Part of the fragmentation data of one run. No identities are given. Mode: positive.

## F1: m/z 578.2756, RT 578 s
# Peak m/z,Relative %
171.097,11
183.112,12
207.138,100
208.140,29
215.119,14
299.167,20
316.089,30
318.100,17
355.230,29
356.115,57
357.116,11
522.222,36
523.221,35
524.231,13

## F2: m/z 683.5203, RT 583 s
# Peak m/z,Relative %
216.139,4
234.150,7
244.132,21
251.089,12
262.141,17
280.154,9
288.120,8
290.139,24
306.131,10
308.149,100
309.153,15
340.210,4

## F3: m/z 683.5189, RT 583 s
# Peak m/z,Relative %
216.138,11
228.083,4
234.147,11
244.133,11
251.091,8
262.145,15
280.155,15
288.121,6
290.138,30
291.143,9
306.135,11
308.150,100
309.153,16
326.157,5

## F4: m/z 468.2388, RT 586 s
# Peak m/z,Relative %
189.127,97
190.130,16
231.173,4
300.046,11
301.254,5
356.114,7
358.104,5
412.176,100
413.179,18
414.167,5
468.234,8

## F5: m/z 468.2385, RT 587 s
# Peak m/z,Relative %
175.112,10
182.196,7
189.128,100
190.131,31
209.074,9
210.191,8
223.148,9
228.193,13
231.171,11
245.195,6
356.117,24
412.177,79
413.177,22
468.239,17

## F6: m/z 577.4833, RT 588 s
# Peak m/z,Relative %
173.135,9
190.123,36
192.139,18
218.117,17
220.097,26
236.128,27
245.224,11
254.140,9
262.108,27
262.255,9
264.124,100
279.232,40
282.134,25
363.172,13

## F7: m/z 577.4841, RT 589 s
# Peak m/z,Relative %
190.122,44
192.139,77
193.086,15
206.114,15
218.118,14
220.099,23
236.128,64
251.049,24
264.122,54
279.232,35
307.112,26
363.171,100
364.174,37
419.233,23

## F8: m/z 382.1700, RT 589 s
# Peak m/z,Relative %
166.021,5
166.987,9
173.130,6
199.965,100
200.962,11
201.951,6
202.960,6
237.119,5
239.185,4
252.062,5
266.067,4
269.228,5
299.307,7
340.348,5

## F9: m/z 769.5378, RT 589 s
# Peak m/z,Relative %
184.074,87
254.100,22
268.115,21
317.222,50
345.214,42
371.195,20
388.252,19
389.211,58
390.209,18
421.260,31
477.321,37
538.363,17
559.474,19
769.536,100

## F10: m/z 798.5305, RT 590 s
# Peak m/z,Relative %
184.073,20
211.131,10
222.018,7
263.242,9
282.090,7
362.154,7
457.274,7
585.485,100
586.488,29
587.503,9
599.503,24
600.507,15
601.510,7
795.519,7

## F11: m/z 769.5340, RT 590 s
# Peak m/z,Relative %
184.072,21
317.215,37
345.215,35
346.221,15
388.244,58
389.207,52
421.249,19
421.276,15
426.250,19
435.283,15
477.314,27
538.374,20
706.548,18
769.533,100

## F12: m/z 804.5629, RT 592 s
# Peak m/z,Relative %
184.072,86
389.245,58
505.329,60
563.380,86
599.505,60
600.498,79
601.522,54
619.468,61
621.482,90
623.503,51
679.467,60
746.481,100
801.554,54
802.562,54

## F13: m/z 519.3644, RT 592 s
# Peak m/z,Relative %
207.168,10
251.046,32
271.189,16
295.117,22
309.113,10
377.177,9
378.186,19
407.250,28
408.247,10
408.279,12
473.418,10
484.504,9
517.385,12
519.365,100

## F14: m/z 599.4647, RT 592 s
# Peak m/z,Relative %
192.140,24
209.117,8
211.147,10
264.122,18
267.080,8
282.234,8
319.222,34
343.267,8
429.330,9
442.336,8
490.317,11
596.526,12
597.448,11
599.465,100

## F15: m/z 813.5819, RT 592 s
# Peak m/z,Relative %
215.141,16
233.172,18
362.161,36
447.299,20
505.337,28
563.379,22
598.497,18
599.500,100
600.510,34
621.416,24
679.456,25
737.497,19
795.549,21
811.584,25

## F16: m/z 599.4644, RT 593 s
# Peak m/z,Relative %
177.090,66
192.134,31
236.130,17
264.124,14
295.186,18
317.213,12
319.219,15
320.226,15
324.256,10
337.235,29
376.170,10
380.318,10
404.222,13
599.467,100

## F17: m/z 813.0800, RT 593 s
# Peak m/z,Relative %
362.154,26
380.173,17
447.295,30
448.296,15
506.339,24
563.376,17
564.381,16
599.505,100
600.504,61
643.525,15
679.452,30
737.504,21
811.520,23
811.567,27

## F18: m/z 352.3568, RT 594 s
# Peak m/z,Relative %
211.056,2
270.281,4
271.278,4
271.294,4
278.293,4
307.187,4
311.130,3
336.324,3
352.358,100

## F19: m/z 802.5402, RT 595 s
# Peak m/z,Relative %
184.072,57
233.171,32
311.111,29
349.264,29
597.508,32
599.503,94
600.509,40
619.466,87
620.477,47
621.480,76
741.535,43
743.467,100
747.492,36
802.540,76

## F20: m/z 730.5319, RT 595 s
# Peak m/z,Relative %
184.074,12
261.271,8
276.267,18
282.278,8
340.292,15
502.493,9
520.514,16
589.524,100
590.542,38
591.533,22
618.390,8
619.401,9
727.531,13
728.496,21

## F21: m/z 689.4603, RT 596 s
# Peak m/z,Relative %
235.139,6
263.242,9
285.183,11
472.318,8
515.373,11
522.198,8
547.466,10
575.502,34
577.323,9
590.516,6
629.441,6
687.476,31
687.594,6
689.460,100

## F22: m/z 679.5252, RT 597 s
# Peak m/z,Relative %
279.134,17
335.196,13
391.260,100
392.262,26
409.273,18
437.339,11
465.337,9
483.342,14
521.393,25
522.401,9
567.397,7
595.466,19
596.474,9
679.521,9

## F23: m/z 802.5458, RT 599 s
# Peak m/z,Relative %
293.105,22
311.110,69
463.225,17
597.488,22
599.505,26
619.468,100
620.473,58
741.535,25
742.530,19
743.463,57
744.472,20
745.475,21
800.531,20
802.550,78

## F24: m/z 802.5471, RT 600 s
# Peak m/z,Relative %
275.095,14
293.101,18
309.097,16
311.113,74
597.490,26
598.488,26
619.466,100
620.469,40
623.501,15
741.545,27
742.539,19
743.463,49
744.467,32
802.549,75

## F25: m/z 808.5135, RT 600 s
# Peak m/z,Relative %
236.029,100
311.111,24
367.186,10
380.171,11
463.277,12
595.472,21
597.486,11
623.501,16
693.444,21
747.495,13
748.510,15
805.505,15
806.525,17
808.523,73

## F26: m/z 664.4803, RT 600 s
# Peak m/z,Relative %
260.126,9
278.140,13
380.203,11
396.236,9
440.225,25
492.328,19
493.329,10
508.368,12
510.340,10
552.352,55
553.350,32
604.450,10
661.456,9
664.478,100

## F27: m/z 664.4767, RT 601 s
# Peak m/z,Relative %
232.134,6
278.138,15
290.210,7
351.268,7
380.200,20
398.228,7
440.230,35
441.230,10
492.333,19
510.342,7
552.354,53
553.357,12
661.464,14
664.480,100

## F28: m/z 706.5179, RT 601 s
# Peak m/z,Relative %
177.094,13
227.196,20
228.202,17
357.068,13
392.290,14
438.293,25
550.403,22
563.507,14
594.405,25
595.399,15
646.461,37
704.463,15
704.978,20
706.515,100

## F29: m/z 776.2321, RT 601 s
# Peak m/z,Relative %
184.073,97
223.063,31
225.043,16
285.008,19
299.063,55
300.062,13
355.070,100
356.072,32
357.068,12
359.028,51
361.025,13
371.101,12
372.102,12
429.090,16

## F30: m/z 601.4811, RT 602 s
# Peak m/z,Relative %
214.996,6
218.116,5
251.142,4
257.225,6
284.900,7
303.227,5
321.240,7
322.241,5
376.247,6
432.308,6
487.316,4
511.434,4
599.459,6
601.479,100

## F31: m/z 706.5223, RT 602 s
# Peak m/z,Relative %
265.170,16
309.200,18
346.279,15
438.285,14
464.255,12
550.401,18
594.405,36
595.414,15
624.483,11
645.467,18
646.477,11
703.542,15
704.463,11
706.526,100

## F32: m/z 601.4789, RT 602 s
# Peak m/z,Relative %
218.118,10
233.005,11
233.237,9
240.181,8
303.229,9
318.212,12
321.236,26
322.239,10
379.192,9
471.382,12
486.333,8
598.442,8
599.470,12
601.479,100

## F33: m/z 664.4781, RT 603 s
# Peak m/z,Relative %
278.140,6
290.212,6
324.143,7
334.203,6
380.207,11
440.221,12
441.234,7
492.335,10
550.378,12
552.354,69
553.359,23
554.356,7
662.493,25
664.479,100

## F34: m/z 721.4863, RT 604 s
# Peak m/z,Relative %
221.079,15
222.084,5
223.096,7
239.055,6
249.073,11
265.074,7
267.083,25
268.094,7
285.098,18
308.152,6
350.153,5
661.475,19
719.471,46
721.481,100

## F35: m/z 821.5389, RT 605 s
# Peak m/z,Relative %
281.100,17
283.118,15
284.119,5
325.124,6
405.240,5
417.281,5
435.282,5
635.462,5
647.490,6
760.509,6
817.557,19
818.561,21
819.523,18
821.540,100

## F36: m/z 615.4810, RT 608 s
# Peak m/z,Relative %
177.088,100
178.091,8
193.119,92
194.126,5
223.062,5
265.178,7
309.204,27
337.235,47
338.237,10
469.350,33
470.355,11
497.379,12
498.394,5

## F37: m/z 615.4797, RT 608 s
# Peak m/z,Relative %
177.088,100
178.091,14
193.120,70
195.064,9
223.060,12
241.070,8
265.186,7
309.202,26
325.234,6
337.233,58
338.238,17
469.349,34
470.351,6
497.379,10

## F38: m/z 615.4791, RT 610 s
# Peak m/z,Relative %
177.088,100
193.118,70
195.065,22
197.077,37
223.060,66
241.070,43
242.071,16
309.201,25
337.232,45
338.243,25
469.353,39
497.373,16
612.395,14
613.415,20

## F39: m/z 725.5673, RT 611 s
# Peak m/z,Relative %
200.092,24
228.086,53
244.132,42
246.148,42
290.139,83
294.211,21
308.151,25
318.133,41
336.143,100
340.212,34
392.207,24
452.335,25
470.347,23
666.528,26

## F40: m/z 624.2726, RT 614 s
# Peak m/z,Relative %
193.050,9
211.064,5
305.072,5
345.158,10
361.139,20
362.138,3
379.151,4
401.224,4
417.200,17
512.148,12
568.212,52
569.214,13
570.211,5
624.273,100

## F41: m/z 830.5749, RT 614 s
# Peak m/z,Relative %
236.029,2
288.164,3
297.136,4
306.170,7
334.166,12
335.174,5
336.169,2
352.175,3
718.447,3
719.465,3
770.552,11
771.577,4
828.555,9
830.572,100

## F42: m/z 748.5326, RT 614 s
# Peak m/z,Relative %
211.064,6
554.402,7
576.377,5
577.386,7
605.550,7
636.401,6
637.416,5
666.530,18
667.535,10
687.469,6
688.512,52
689.510,27
744.821,4
748.529,100

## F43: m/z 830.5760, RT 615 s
# Peak m/z,Relative %
236.028,7
289.169,2
306.169,3
332.145,2
334.164,9
335.174,4
352.177,3
599.504,3
718.440,2
768.534,2
770.555,7
771.564,4
828.557,11
830.575,100

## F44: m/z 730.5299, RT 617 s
# Peak m/z,Relative %
237.075,10
239.092,89
257.100,18
294.134,39
312.146,17
391.281,25
392.285,9
477.318,22
478.323,9
561.275,9
618.400,10
670.506,8
728.510,18
730.522,100

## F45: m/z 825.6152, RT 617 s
# Peak m/z,Relative %
260.162,6
286.146,10
288.158,19
289.160,6
306.169,25
316.152,12
332.148,15
334.164,100
335.168,17
350.160,10
352.175,76
353.181,9
477.323,7
823.572,10

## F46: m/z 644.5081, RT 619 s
# Peak m/z,Relative %
185.079,5
193.049,13
195.063,6
211.060,9
213.076,100
214.078,13
253.070,5
535.328,9

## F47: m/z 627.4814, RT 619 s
# Peak m/z,Relative %
177.094,8
178.087,7
181.047,14
193.048,24
193.121,18
195.068,13
211.061,11
213.076,100
323.220,7
327.076,6
337.235,13
338.234,12
483.370,7
625.466,6

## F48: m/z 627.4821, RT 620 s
# Peak m/z,Relative %
177.054,6
177.084,10
190.088,5
193.048,21
193.119,5
194.062,5
195.064,21
211.056,11
213.074,100
214.077,11
297.079,5
323.227,7
337.233,11
483.366,8

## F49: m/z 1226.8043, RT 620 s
# Peak m/z,Relative %
259.169,100
260.175,22
968.523,4
1226.805,5

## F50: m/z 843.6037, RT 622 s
# Peak m/z,Relative %
217.105,16
260.215,5
306.126,6
307.005,6
575.502,14
649.469,8
650.482,9
761.599,14
762.598,7
783.583,29
784.474,11
784.586,23
785.592,8
843.604,100

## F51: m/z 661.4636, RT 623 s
# Peak m/z,Relative %
216.134,11
244.130,13
277.176,12
308.153,15
343.223,11
391.213,11
477.328,11
478.317,11
489.319,12
495.262,13
549.341,14
551.340,13
603.471,15
661.462,100

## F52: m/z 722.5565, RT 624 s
# Peak m/z,Relative %
208.135,15
216.143,15
244.133,31
250.144,52
251.091,17
262.144,41
280.154,10
290.138,38
291.140,10
306.140,11
308.149,100
309.154,15
340.212,12
452.335,21

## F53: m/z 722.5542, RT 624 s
# Peak m/z,Relative %
216.135,15
234.148,24
250.142,24
251.090,50
262.141,18
263.144,13
272.128,14
280.154,13
288.123,18
290.142,14
308.148,100
326.160,14
340.219,17
452.340,17

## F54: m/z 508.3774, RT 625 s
# Peak m/z,Relative %
230.122,16
282.147,9
288.153,9
324.202,8
363.792,7
382.240,8
385.260,15
386.208,7
438.303,14
476.351,15
477.360,100
478.363,42
479.369,12
508.383,65

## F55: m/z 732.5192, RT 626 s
# Peak m/z,Relative %
173.130,22
185.132,26
244.169,15
255.211,31
289.195,19
317.186,22
327.233,96
345.179,100
346.187,22
363.190,21
364.172,14
392.258,14
589.511,20
730.524,19

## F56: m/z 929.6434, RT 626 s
# Peak m/z,Relative %
521.315,7
563.373,7
599.491,5
606.382,5
719.448,6
736.515,5
762.502,11
847.639,9
848.652,10
849.637,5
869.619,26
870.634,14
871.634,9
929.644,100

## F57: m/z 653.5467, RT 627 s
# Peak m/z,Relative %
190.123,11
192.137,20
216.100,9
218.118,13
220.098,21
234.115,11
236.130,10
262.107,54
264.122,100
265.125,9
280.115,20
282.130,20
432.229,11
544.359,24

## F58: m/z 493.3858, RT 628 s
# Peak m/z,Relative %
269.136,24
270.142,5
381.261,100
382.261,24
493.386,66

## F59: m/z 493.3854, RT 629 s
# Peak m/z,Relative %
269.134,18
381.260,100
382.264,15
493.387,67

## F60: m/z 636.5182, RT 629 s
# Peak m/z,Relative %
190.119,11
191.108,9
192.137,30
218.116,18
220.093,18
234.116,9
236.129,20
237.131,10
262.106,31
264.123,100
265.127,12
282.135,18
453.213,13
579.358,11

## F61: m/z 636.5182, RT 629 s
# Peak m/z,Relative %
190.124,19
192.139,34
193.142,9
218.117,17
236.128,15
246.115,10
262.106,11
264.124,100
265.126,16
282.136,12
283.137,7
327.076,11
453.218,14
579.363,8

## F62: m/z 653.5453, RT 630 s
# Peak m/z,Relative %
190.123,8
192.137,24
218.116,7
236.127,13
262.105,5
264.123,100
265.128,19
282.135,24

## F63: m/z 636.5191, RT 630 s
# Peak m/z,Relative %
190.121,21
191.104,5
192.137,25
218.114,12
234.112,5
236.128,16
237.136,5
264.122,100
265.125,17
282.129,15
327.078,15
453.218,17
454.225,6
579.354,16

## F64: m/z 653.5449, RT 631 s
# Peak m/z,Relative %
190.122,11
192.138,14
218.116,5
236.127,11
264.122,100
265.127,14
282.134,15

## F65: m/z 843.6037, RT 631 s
# Peak m/z,Relative %
265.257,6
277.114,6
319.078,8
339.106,16
375.148,6
394.160,6
598.491,6
672.457,8
761.599,24
762.600,17
783.592,38
784.480,8
784.592,19
843.608,100

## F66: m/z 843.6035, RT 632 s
# Peak m/z,Relative %
309.128,5
337.088,4
339.106,6
369.124,4
407.206,4
435.291,4
649.466,6
761.605,16
762.618,10
763.610,7
783.584,31
784.575,12
840.629,6
843.604,100

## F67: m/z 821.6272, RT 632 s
# Peak m/z,Relative %
236.028,7
305.147,7
317.183,8
323.157,9
345.217,100
346.219,15
388.244,13
389.208,34
407.228,8
435.283,18
436.286,7
576.510,8
649.496,6
761.609,17

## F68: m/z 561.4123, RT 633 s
# Peak m/z,Relative %
177.162,5
193.080,5
225.044,6
229.203,5
299.071,6
337.165,56
338.167,6
444.192,5
449.285,100
450.294,21
557.484,5
559.130,5
559.510,6
561.414,95

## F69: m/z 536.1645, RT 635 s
# Peak m/z,Relative %
221.083,11
225.046,16
281.053,53
282.279,25
283.048,13
299.061,100
300.064,28
301.059,23
326.967,12
344.976,23
345.978,9
355.072,10
359.029,18
415.038,26

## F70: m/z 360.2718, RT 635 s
# Peak m/z,Relative %
213.086,7
258.232,7
322.087,6
353.768,6
360.270,100

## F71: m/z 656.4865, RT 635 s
# Peak m/z,Relative %
197.089,12
221.041,11
225.075,12
264.127,31
265.136,13
282.131,44
283.136,23
289.218,11
352.240,13
352.346,12
544.356,33
546.372,37
653.504,12
656.484,100

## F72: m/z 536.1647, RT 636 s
# Peak m/z,Relative %
225.044,10
239.094,7
281.050,28
282.052,10
282.282,11
299.061,100
300.060,21
301.060,13
326.967,11
344.975,25
345.978,6
346.978,8
359.025,8
415.038,14

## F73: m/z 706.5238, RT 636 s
# Peak m/z,Relative %
177.089,80
193.121,52
249.140,15
265.176,71
266.179,14
337.235,62
338.236,17
425.327,19
436.269,13
438.287,16
548.397,17
550.410,26
594.392,21
706.523,100

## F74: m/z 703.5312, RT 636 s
# Peak m/z,Relative %
177.089,68
193.119,32
249.152,9
265.177,100
266.178,26
281.209,11
337.233,100
338.237,19
353.264,9
425.326,14
497.382,9
550.418,10
561.482,8
594.393,11

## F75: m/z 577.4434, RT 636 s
# Peak m/z,Relative %
176.111,10
207.176,12
208.181,10
235.179,11
253.178,15
271.189,39
296.298,14
297.284,9
310.307,9
361.286,10
388.291,9
405.289,15
517.438,11
577.443,100

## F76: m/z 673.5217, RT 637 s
# Peak m/z,Relative %
177.088,100
178.086,8
193.119,34
194.127,5
249.147,6
265.175,49
266.172,5
337.233,85
338.238,18
353.266,7
425.320,21
497.378,23
561.409,6
575.503,8

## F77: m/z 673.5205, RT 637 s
# Peak m/z,Relative %
177.088,89
178.093,8
193.119,37
265.178,48
266.176,7
337.235,100
338.235,15
353.269,6
425.324,13
497.379,26
498.385,7

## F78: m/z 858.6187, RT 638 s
# Peak m/z,Relative %
265.113,10
283.019,21
293.099,18
309.101,13
311.114,55
312.116,16
349.169,8
365.157,10
367.180,19
478.331,8
575.503,25
576.510,18
856.596,21
858.606,100

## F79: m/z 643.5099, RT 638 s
# Peak m/z,Relative %
177.087,100
178.093,15
179.103,7
193.119,75
194.119,8
209.150,6
265.174,8
266.183,6
337.235,99
338.237,22
353.268,9
497.381,53
498.382,12
499.379,7

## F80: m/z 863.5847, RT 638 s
# Peak m/z,Relative %
184.069,5
291.088,5
293.096,5
311.112,10
312.124,7
477.293,5
575.506,8
720.518,5
802.534,6
803.561,6
806.564,4
859.615,9
861.563,21
863.582,100

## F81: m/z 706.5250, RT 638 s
# Peak m/z,Relative %
177.087,16
203.182,10
288.122,11
337.235,18
364.201,9
408.198,9
438.281,11
520.330,9
550.401,9
562.488,11
594.394,42
595.418,11
691.484,14
706.528,100

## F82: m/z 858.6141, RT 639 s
# Peak m/z,Relative %
275.090,10
283.113,12
291.089,7
293.104,23
309.097,24
311.112,100
312.131,9
365.155,9
367.175,12
368.175,7
575.501,19
801.545,12
856.597,21
858.607,80

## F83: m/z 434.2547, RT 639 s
# Peak m/z,Relative %
167.993,24
168.041,4
168.074,2
168.994,2
169.988,2
231.053,2
231.092,2
311.137,2
320.108,2
372.267,6
405.290,2
416.243,8
434.255,100

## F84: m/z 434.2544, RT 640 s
# Peak m/z,Relative %
167.993,26
169.002,2
169.989,4
217.090,2
288.950,2
321.237,1
336.139,2
416.241,1
417.043,1
417.260,3
434.254,100

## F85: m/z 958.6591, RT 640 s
# Peak m/z,Relative %
217.103,3
337.090,3
349.123,3
371.172,2
388.175,4
389.176,2
406.186,11
407.184,11
463.250,4
597.483,2
898.632,5
899.644,4
956.636,16
958.659,100

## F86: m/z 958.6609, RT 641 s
# Peak m/z,Relative %
293.104,2
339.105,2
370.163,4
406.185,11
407.193,5
411.165,2
467.230,2
480.268,2
846.529,2
847.534,2
898.640,7
902.649,2
956.646,9
958.658,100

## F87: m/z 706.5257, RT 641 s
# Peak m/z,Relative %
288.124,7
318.208,5
362.195,12
474.337,5
482.273,9
548.392,5
550.427,6
562.495,4
594.403,41
595.404,12
596.404,6
604.451,8
703.431,10
706.529,100

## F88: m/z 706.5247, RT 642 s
# Peak m/z,Relative %
306.140,5
334.197,6
362.200,10
390.189,5
474.312,5
482.280,7
551.408,4
594.399,52
595.407,13
604.454,6
611.503,6
692.479,4
703.710,4
706.525,100

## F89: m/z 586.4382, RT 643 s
# Peak m/z,Relative %
362.185,5
418.249,29
419.251,7
474.312,100
475.317,29
476.316,5
530.372,25
531.377,13

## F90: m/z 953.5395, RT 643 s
# Peak m/z,Relative %
406.186,17
415.173,17
563.227,100
564.229,41
566.241,8
619.287,71
620.292,24
621.290,11
675.352,61
676.360,21
711.278,7
731.416,42
732.416,20
733.412,8

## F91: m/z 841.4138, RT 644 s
# Peak m/z,Relative %
179.070,10
283.107,9
297.105,9
307.147,11
312.125,14
454.271,11
563.227,100
564.232,67
619.290,50
620.292,27
675.353,37
676.333,10
761.612,11
768.355,9

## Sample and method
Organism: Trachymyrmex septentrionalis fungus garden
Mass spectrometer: maXis
Material: fungus garden
Method: C18 reversed phase, ESI, maXis Q-TOF
Extract: dichloromethane/methanol
Study: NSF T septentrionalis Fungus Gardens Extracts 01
